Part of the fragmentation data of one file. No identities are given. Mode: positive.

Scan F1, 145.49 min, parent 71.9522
42.0339 15
42.0564 1
44.0497 20
44.0699 1
45.0340 6
55.9341 15
55.9575 24
57.0581 5
71.9521 100

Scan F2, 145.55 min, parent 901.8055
46.0651 9
81.0703 4
245.2250 4
263.2347 4
601.5165 54
602.5209 100
603.5323 32
604.5344 45
605.5418 4
884.7720 10
901.8021 56

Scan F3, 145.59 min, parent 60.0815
43.0183 8
44.0500 100
45.0579 38
60.0804 11

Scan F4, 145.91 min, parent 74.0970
44.0499 29
45.0576 6
46.0656 100
74.0963 17

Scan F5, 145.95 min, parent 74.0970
44.0501 41
45.0580 6
46.0657 100
74.0963 15

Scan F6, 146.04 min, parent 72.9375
41.0380 3
44.0500 5
45.0352 13
55.9347 84
72.9371 100

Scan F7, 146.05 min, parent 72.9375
43.0173 5
44.9968 4
45.0339 18
55.9347 86
72.9371 100

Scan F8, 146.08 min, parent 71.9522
40.0546 2
42.0336 7
43.0539 5
44.0500 12
55.9349 12
55.9573 4
71.9517 100

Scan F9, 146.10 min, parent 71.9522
42.0327 4
43.0534 5
43.4383 7
44.0496 26
55.9345 8
55.9567 7
71.9512 100

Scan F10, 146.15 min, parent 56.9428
55.9346 100
55.9699 1
56.0497 5
56.1670 1
56.9422 29
56.9650 17

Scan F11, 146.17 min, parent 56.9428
55.9345 100
56.0493 11
56.9405 21
56.9650 8

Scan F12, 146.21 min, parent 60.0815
43.0181 8
44.0501 100
45.0580 25
60.0813 17

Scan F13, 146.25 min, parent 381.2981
57.0328 13
58.9590 7
73.0417 10
75.0419 4
81.0696 19
82.9425 3
99.9883 9
115.0763 15
130.9660 13
146.9382 3
156.0923 3
156.8882 7
172.9886 3
179.1020 2
186.8940 3
203.0167 7
214.9142 7
223.9874 4
228.8075 5
231.9931 3
233.0083 6
246.7957 2
261.9095 16
265.1099 10
265.2697 6
266.1119 6
274.8038 1
278.1060 4
288.8000 4
293.0068 2
310.1016 2
318.7827 3
334.1401 5
350.1538 6
353.2158 7
381.2971 100

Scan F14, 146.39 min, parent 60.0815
43.0187 5
44.0500 100
45.0576 62
60.0808 24

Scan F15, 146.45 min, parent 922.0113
921.7308 10
922.0088 100

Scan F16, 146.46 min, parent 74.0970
44.0500 33
45.0578 5
46.0656 100
74.0966 22

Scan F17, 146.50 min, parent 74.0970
44.0498 32
45.0575 4
46.0656 100
74.0965 20

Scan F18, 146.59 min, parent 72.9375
41.0379 3
43.0184 8
44.0493 3
44.9979 5
45.0335 17
55.9346 84
72.9370 100

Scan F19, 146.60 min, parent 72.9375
41.0382 3
43.0549 3
45.0342 12
45.0530 2
55.9347 66
72.9373 100

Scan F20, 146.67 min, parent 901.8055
46.0650 4
263.2344 3
601.5171 43
602.5211 100
603.5312 26
604.5370 43
605.5385 4
884.7766 14
885.7736 3
901.8019 57

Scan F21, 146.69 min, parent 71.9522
40.0946 2
40.2397 2
40.2769 2
41.0268 6
41.0378 10
42.0332 6
44.0500 49
55.9560 3
56.0494 7
57.0572 13
70.0649 6
71.9521 100

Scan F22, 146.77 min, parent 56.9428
41.0387 8
42.0104 7
43.0185 4
56.9425 100

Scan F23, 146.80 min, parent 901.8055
263.2347 4
264.2389 3
339.2887 4
601.5156 54
602.5211 100
603.5307 35
604.5369 54
605.5390 5
866.7661 4
884.7759 14
901.8005 53

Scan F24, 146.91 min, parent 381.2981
73.0629 5
82.9437 3
109.1027 2
115.9573 6
126.0495 3
149.0894 1
156.9329 3
157.0119 3
177.1062 2
185.9377 1
186.8580 3
194.0190 7
196.8956 3
220.0556 4
245.9656 3
247.1890 1
247.9029 5
248.9338 1
275.8017 5
281.0241 1
304.8147 2
305.7559 12
305.8471 12
305.9021 1
310.8214 4
311.7751 1
332.9008 1
338.1903 1
340.1981 3
348.9706 3
349.1651 2
349.2375 2
354.2035 4
363.3098 2
379.1898 2
381.2964 100

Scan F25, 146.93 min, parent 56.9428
55.9345 100
56.0485 6
56.9417 20
56.9656 22

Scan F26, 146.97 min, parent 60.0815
43.0186 9
44.0501 100
45.0576 19
60.0815 18

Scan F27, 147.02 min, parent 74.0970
44.0501 39
46.0656 100
74.0964 23

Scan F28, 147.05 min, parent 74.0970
44.0500 35
45.0578 4
46.0656 100
74.0964 20

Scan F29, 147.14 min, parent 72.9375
41.0383 10
45.0339 14
53.0393 4
55.9347 100
57.0341 4
72.9373 82

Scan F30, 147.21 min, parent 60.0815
43.0178 4
44.0500 100
45.0575 31
60.0815 14

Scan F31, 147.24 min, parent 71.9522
41.0384 3
42.0338 1
43.9533 4
44.0500 25
55.9342 11
55.9563 2
56.0491 11
57.0579 2
71.9524 100

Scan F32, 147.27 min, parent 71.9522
42.0337 13
44.0500 30
54.9375 1
55.9351 13
55.9571 14
56.0494 10
57.0579 3
71.9518 100

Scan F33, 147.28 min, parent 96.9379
55.0535 26
55.9459 100
56.9404 8
68.9818 21

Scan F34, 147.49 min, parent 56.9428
54.9370 5
56.9423 100

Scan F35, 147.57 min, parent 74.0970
44.0500 38
45.0580 5
46.0655 100
74.0965 28

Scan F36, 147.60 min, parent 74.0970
44.0502 33
46.0657 100
74.0968 14

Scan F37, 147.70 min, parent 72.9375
45.0339 20
55.9345 100
72.9372 100

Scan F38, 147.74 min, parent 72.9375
41.0382 7
43.0177 11
44.0130 4
45.0339 12
46.0653 4
55.9346 90
57.0327 5
72.9371 100

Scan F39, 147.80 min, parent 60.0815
43.0179 7
43.0291 3
44.0501 100
45.0578 46
60.0809 9

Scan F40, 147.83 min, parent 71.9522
40.9699 8
41.0386 12
42.0334 9
43.0168 1
44.0502 31
55.9343 12
55.9570 6
56.0507 1
70.0657 4
71.9517 100

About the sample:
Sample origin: Homo sapiens
MS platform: 6545 Q-TOF LC/MS
This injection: dose: 10 uL injection
Project: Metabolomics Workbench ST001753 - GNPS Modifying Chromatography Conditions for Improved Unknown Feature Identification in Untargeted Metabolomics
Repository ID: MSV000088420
